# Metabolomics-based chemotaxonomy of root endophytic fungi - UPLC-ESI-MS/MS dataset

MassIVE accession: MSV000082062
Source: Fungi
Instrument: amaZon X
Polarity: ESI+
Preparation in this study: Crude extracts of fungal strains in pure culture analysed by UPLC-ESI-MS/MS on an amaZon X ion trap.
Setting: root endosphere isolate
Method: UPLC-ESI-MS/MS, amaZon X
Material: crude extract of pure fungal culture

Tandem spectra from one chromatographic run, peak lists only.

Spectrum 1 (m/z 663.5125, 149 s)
377.996:4 495.262:21 496.209:12 520.429:6 551.256:73 552.254:22 602.078:5 607.282:100 608.307:39 618.926:5 631.973:5 646.021:7 654.804:4 661.452:4

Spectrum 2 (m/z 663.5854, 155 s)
438.087:5 469.132:5 495.155:14 496.109:8 550.931:5 551.261:65 552.297:22 599.872:5 607.303:100 608.268:47 632.038:14 633.958:5 641.222:7 652.961:7

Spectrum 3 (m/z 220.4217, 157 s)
119.021:2 133.053:6 161.134:68 162.140:4 175.084:4 178.056:5 202.115:100 203.056:12

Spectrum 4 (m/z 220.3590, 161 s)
139.116:7 144.115:5 150.116:7 157.897:15 161.095:93 162.115:10 164.021:3 174.178:3 179.114:4 181.209:3 191.133:8 201.029:4 202.157:100 203.059:10

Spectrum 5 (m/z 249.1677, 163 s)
189.041:100 190.015:9 193.095:2 207.012:3 217.004:17 221.026:3 231.105:20 232.087:5

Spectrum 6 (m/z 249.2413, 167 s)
111.048:3 150.101:3 175.193:2 189.011:100 190.046:16 203.018:3 206.999:6 217.017:17 231.133:18 232.074:3

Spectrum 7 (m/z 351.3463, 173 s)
165.008:14 214.928:26 220.109:9 284.992:17 307.967:9 317.991:8 322.047:98 323.063:34 324.038:16 328.116:8 331.983:11 333.007:100 334.082:63 336.065:8

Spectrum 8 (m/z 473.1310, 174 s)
233.952:54 236.036:40 245.027:52 268.082:34 310.094:100 337.208:37 338.224:37 340.018:43 412.929:33 427.067:46 444.199:73 448.447:37 451.131:35 454.998:46

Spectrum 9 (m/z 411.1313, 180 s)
187.147:3 190.084:3 269.077:6 283.198:10 288.928:5 338.101:3 347.930:6 352.992:3 379.981:11 382.025:100 382.992:66 384.010:14 384.973:17 391.973:9

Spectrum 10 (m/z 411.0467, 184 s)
162.045:7 190.100:15 276.843:13 283.158:14 336.144:9 347.864:9 379.931:27 382.012:100 383.007:66 384.015:30 385.029:21 392.093:12 393.030:9 394.074:10

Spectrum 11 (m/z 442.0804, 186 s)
265.929:37 310.037:80 381.946:55 384.117:65 394.737:46 397.942:43 401.018:55 409.111:37 413.016:100 414.078:83 423.115:59 423.891:47 424.999:67 425.238:46

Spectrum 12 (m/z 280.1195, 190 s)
120.102:9 153.078:10 164.959:6 169.103:7 180.092:100 181.038:10 182.022:10 208.035:12 218.974:9 220.036:7 235.027:6 248.986:6 260.084:6 262.086:6

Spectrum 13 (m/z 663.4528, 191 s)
495.255:13 496.226:8 551.236:49 552.219:20 552.381:8 607.333:100 608.239:16 608.414:9 609.259:5 626.027:6 631.030:8 643.848:5 644.252:6 654.272:5

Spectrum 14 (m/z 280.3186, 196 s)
120.140:7 148.074:13 153.055:14 180.021:100 182.089:19 196.053:7 218.948:17 220.964:10 236.989:7 249.091:8 260.991:8 261.974:6 263.152:14 265.215:7

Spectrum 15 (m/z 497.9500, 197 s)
261.105:24 334.138:100 335.174:38 336.113:31 337.142:22 451.862:13 452.087:15 468.057:10 470.230:19 471.172:14 479.241:12 479.960:14 480.206:16 481.079:14

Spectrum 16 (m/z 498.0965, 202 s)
334.136:64 335.107:86 336.117:90 337.133:65 338.143:100 436.016:35 450.967:43 452.024:37 467.981:51 470.219:49 471.275:45 479.012:36 480.282:39 481.157:52

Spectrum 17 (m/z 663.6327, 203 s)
495.251:12 535.979:5 538.928:4 551.252:70 551.723:6 552.225:24 553.268:6 571.892:5 600.078:5 607.319:100 608.282:37 609.262:6 625.968:5 644.101:5

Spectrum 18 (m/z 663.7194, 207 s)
495.182:12 536.037:6 551.263:68 552.263:28 607.249:100 607.413:14 608.283:51 609.274:9 618.122:7 631.102:8 632.064:7 633.946:8 643.964:6 646.909:6

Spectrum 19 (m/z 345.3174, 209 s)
169.067:17 240.983:2 313.073:100 314.042:20 327.184:9 328.003:4

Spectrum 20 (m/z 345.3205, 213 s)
135.178:2 169.054:16 190.959:2 241.056:3 246.928:3 309.073:3 313.078:100 314.111:27 316.985:9 326.272:3 327.123:11 328.152:9 328.901:3 329.335:2

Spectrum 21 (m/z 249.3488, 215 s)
159.070:9 161.090:5 171.102:3 187.141:5 189.036:100 190.036:14 201.115:3 204.993:3 217.008:14 217.972:7 219.068:4 220.988:2 231.048:30 232.017:3

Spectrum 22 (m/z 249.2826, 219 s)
180.091:3 189.014:100 190.007:12 203.084:3 204.094:3 207.022:3 208.079:4 212.178:3 217.017:16 218.024:4 221.017:6 230.152:4 231.081:13 232.102:6

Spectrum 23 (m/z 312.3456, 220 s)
145.069:100 146.142:11 177.010:99 187.995:72 199.122:10 257.204:14 267.947:9 275.034:10 276.214:13 283.109:19 293.040:58 293.965:26 294.138:18 295.000:23

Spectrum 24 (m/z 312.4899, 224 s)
145.063:80 146.178:20 176.997:91 188.077:100 205.116:17 215.082:20 236.113:14 257.171:18 263.033:19 277.116:15 280.897:24 283.085:20 293.029:45 295.050:57

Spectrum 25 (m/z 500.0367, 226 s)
336.161:75 338.134:56 349.070:39 436.020:41 437.006:44 453.108:52 454.096:48 455.004:86 468.037:100 470.089:39 471.225:58 472.274:84 473.236:58 482.133:56

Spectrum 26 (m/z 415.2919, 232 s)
133.057:100 177.092:25 253.218:15 262.980:18 327.068:16 371.028:28 371.326:25 386.057:52 387.081:32 388.099:28 396.158:20 397.119:35 398.109:29 398.938:25

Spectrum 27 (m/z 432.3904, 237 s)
219.019:15 360.191:12 362.000:15 369.979:10 375.108:9 386.069:11 386.991:17 389.016:10 403.080:20 412.962:33 413.194:13 414.049:46 415.193:100 416.098:36

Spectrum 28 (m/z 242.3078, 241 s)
105.117:5 109.125:6 111.046:7 121.120:17 123.156:10 135.114:12 154.071:24 163.116:25 181.162:18 195.042:8 196.834:5 223.117:21 224.170:100 225.094:19

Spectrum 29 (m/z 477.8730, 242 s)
266.030:6 268.061:9 284.038:13 368.120:43 369.105:8 381.112:7 382.057:10 406.062:17 407.074:13 434.116:28 435.071:8 459.222:100 460.174:33 461.135:7

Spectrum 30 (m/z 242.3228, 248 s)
135.100:17 137.164:12 140.098:14 154.143:12 163.148:100 168.032:24 181.055:14 196.228:13 197.021:12 205.176:25 221.998:24 223.104:48 224.141:63 225.016:24
